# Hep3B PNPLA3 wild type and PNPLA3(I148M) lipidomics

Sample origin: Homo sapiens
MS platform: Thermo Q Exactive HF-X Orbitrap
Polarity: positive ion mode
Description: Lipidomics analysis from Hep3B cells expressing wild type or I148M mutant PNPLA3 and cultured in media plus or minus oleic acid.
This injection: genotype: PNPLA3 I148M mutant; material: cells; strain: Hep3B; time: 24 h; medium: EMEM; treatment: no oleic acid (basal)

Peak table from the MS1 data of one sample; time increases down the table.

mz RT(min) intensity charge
680.6666 17.40 2.0e6 -
828.6469 17.41 2.7e6 1
1128.3157 17.43 1.8e6 1
269.2263 17.43 1.2e6 -
674.5832 17.44 7.4e5 1
624.6281 17.44 7.3e5 1
1310.1682 17.46 2.2e6 1
1288.1125 17.46 1.8e6 1
673.5741 17.46 9.7e5 -
1325.1967 17.46 6.7e5 1
826.7135 17.47 1.5e6 1
600.6084 17.47 7.3e5 1
694.6340 17.47 6.1e5 1
1246.1625 17.49 2.4e6 1
848.6921 17.49 6.8e5 1
818.6625 17.50 1.3e6 1
995.9115 17.53 7.5e5 1
656.6318 17.55 1.5e6 1
678.6883 17.55 6.6e5 -
634.6499 17.56 5.0e6 1
647.5587 17.58 2.2e6 1
642.6032 17.58 1.2e6 1
663.5327 17.58 5.5e5 1
607.5663 17.58 5.4e5 1
662.6444 17.59 6.7e5 -
822.6736 17.61 2.2e6 1
854.6599 17.62 1.7e6 1
894.6946 17.64 1.8e6 1
816.6506 17.64 1.5e6 1
786.6380 17.64 7.0e5 -
698.6424 17.65 6.3e6 1
658.6497 17.65 6.0e6 1
720.6977 17.65 1.7e6 1
714.6161 17.65 6.7e5 1
856.7263 17.67 7.9e5 1
652.6732 17.68 8.5e5 1
1104.8212 17.68 6.4e5 1
608.6343 17.70 7.0e6 1
630.6163 17.70 1.5e6 1
638.6471 17.73 7.8e5 1
1030.8050 17.80 7.7e5 1
1056.8207 17.81 5.3e5 1
656.6301 17.86 3.5e6 1
678.6874 17.86 2.6e6 1
1202.3345 17.86 1.4e6 1
383.3307 17.86 1.3e6 -
1306.2710 17.86 1.0e6 1
856.6774 17.86 6.3e5 1
577.5186 17.86 5.7e5 -
1322.2644 17.87 3.3e6 1
688.6009 17.87 3.2e6 1
614.6236 17.87 2.8e6 1
1300.2829 17.87 1.8e6 1
264.2685 17.87 1.2e6 -
1284.2864 17.87 8.0e5 1
709.7180 17.87 7.3e5 1
708.6977 17.87 7.0e5 -
829.7164 17.89 5.6e6 1
822.7185 17.89 3.2e6 1
761.6972 17.89 5.5e5 -
862.7109 17.90 2.4e6 1
660.6653 17.90 1.4e6 1
676.6610 17.90 6.1e5 -
735.5697 17.95 1.2e6 1
812.6773 17.95 9.8e5 -
271.1515 17.96 1.3e6 -
721.5801 17.96 7.9e5 1
839.6990 17.96 6.8e5 -
760.6914 18.03 8.3e5 -
852.6450 18.04 1.1e6 1
676.6607 18.06 5.8e5 1
689.6434 18.06 5.7e5 1
995.9114 18.09 1.3e6 1
914.7236 18.12 6.0e5 1
941.7413 18.14 5.3e5 1
795.6287 18.15 4.3e6 1
839.6632 18.15 3.0e6 1
817.6103 18.15 2.9e6 1
622.6499 18.15 1.6e6 1
833.5843 18.15 8.8e5 1
868.6800 18.15 8.6e5 1
854.6999 18.15 7.0e5 1
940.7389 18.15 5.4e5 -
652.6603 18.17 1.3e6 1
711.5686 18.17 9.5e5 1
796.6999 18.17 6.9e5 1
1388.9600 18.21 1.9e6 1
838.6919 18.21 1.5e6 1
1438.9752 18.21 7.9e5 1
1276.3538 18.21 7.6e5 1
788.6757 18.23 7.3e5 1
664.6613 18.28 2.8e6 -
938.7807 18.28 5.7e5 -
939.7838 18.28 5.5e5 1
1414.9749 18.29 7.1e6 1
646.6502 18.29 2.0e6 1
1419.9274 18.29 7.2e5 1
1464.9906 18.32 2.3e6 1
696.6503 18.32 1.4e6 1
1397.9485 18.32 1.1e6 1
712.6450 18.34 1.7e6 1
722.6657 18.34 1.1e6 1
898.7254 18.34 9.9e5 1
652.6602 18.36 1.6e6 1
852.7113 18.36 5.6e5 1
738.6608 18.37 2.3e6 1
890.7232 18.37 1.2e6 1
826.6919 18.37 6.9e5 1
940.7390 18.39 6.0e6 1
1423.9635 18.39 1.6e6 1
945.6945 18.39 1.4e6 1
961.6678 18.39 5.2e5 1
866.7757 18.39 5.2e5 1
662.6811 18.40 2.0e6 1
864.7074 18.40 1.7e6 1
1445.9425 18.40 1.1e6 1
687.5717 18.40 6.5e5 1
743.6139 18.40 6.5e5 -
573.4875 18.40 5.3e5 1
994.7715 18.42 5.7e5 -
966.7545 18.43 4.4e6 1
971.7103 18.43 9.5e5 1
737.5835 18.43 5.5e5 -
987.6840 18.43 5.1e5 1
369.3515 18.45 2.5e6 1
1058.8357 18.45 1.2e6 1
1032.8203 18.45 6.9e5 -
1491.0063 18.46 2.6e6 1
1402.9752 18.46 1.2e6 1
844.6827 18.46 7.5e5 -
605.5502 18.46 6.4e5 1
878.7251 18.46 5.1e5 1
804.6828 18.47 1.4e6 -
599.5035 18.47 7.5e5 1
766.6822 18.47 5.5e5 -
814.6919 18.49 3.6e6 -
887.6893 18.49 2.0e6 1
903.6619 18.49 1.5e6 1
909.7440 18.49 9.2e5 1
864.7636 18.49 7.6e5 1
819.6474 18.49 7.3e5 1
670.6337 18.49 6.4e5 1
992.7699 18.50 1.9e6 1
1471.9577 18.50 8.2e5 1
696.6501 18.50 6.0e5 -
831.7018 18.50 5.7e5 1
383.3307 18.52 5.5e6 1
1449.9796 18.52 1.3e6 1
805.6860 18.52 8.5e5 1
367.3359 18.54 8.3e5 1
1351.3730 18.54 8.1e5 1
1350.3734 18.54 5.8e5 -
1428.9906 18.55 2.0e6 1
769.6313 18.55 7.8e5 1
764.6762 18.57 3.1e6 1
658.6472 18.57 1.7e6 1
680.7033 18.57 1.1e6 1
830.6986 18.57 1.0e6 -
1018.7859 18.58 5.0e5 1
1364.9599 18.60 7.2e5 1
921.6952 18.61 9.6e5 -
916.7393 18.63 4.5e6 1
872.7127 18.63 2.8e6 1
963.6842 18.63 5.1e5 -
1390.9757 18.64 3.7e6 1
722.7134 18.64 3.0e6 1
1517.0220 18.64 1.2e6 1
942.7550 18.65 6.7e6 1
846.6977 18.65 2.1e6 1
1455.0064 18.65 1.9e6 1
947.7102 18.65 1.2e6 1
716.6313 18.65 9.6e5 -
890.7239 18.65 9.2e5 1
642.6554 18.65 6.8e5 -
1373.9485 18.68 6.8e5 1
369.3515 18.70 3.9e6 1
1421.9421 18.70 1.3e6 1
795.6472 18.70 9.3e5 1
941.8038 18.70 7.2e5 -
663.5715 18.70 7.0e5 1
737.5839 18.70 5.7e5 1
295.2267 18.70 5.3e5 -
871.6785 18.71 5.9e6 1
887.6522 18.71 2.1e6 1
922.7503 18.71 8.5e5 1
730.6144 18.71 8.3e5 -
731.6165 18.71 7.1e5 1
757.6292 18.71 5.6e5 -
845.6631 18.73 6.9e6 1
790.6920 18.73 4.6e6 1
1399.9648 18.73 2.5e6 1
861.6374 18.73 2.3e6 1
896.7352 18.73 1.1e6 1
726.6603 18.73 9.8e5 1
495.4408 18.73 6.5e5 -
882.7563 18.73 5.6e5 -
752.6765 18.74 2.0e6 1
954.7545 18.74 1.5e6 1
967.8196 18.74 1.3e6 -
980.7702 18.74 9.4e5 1
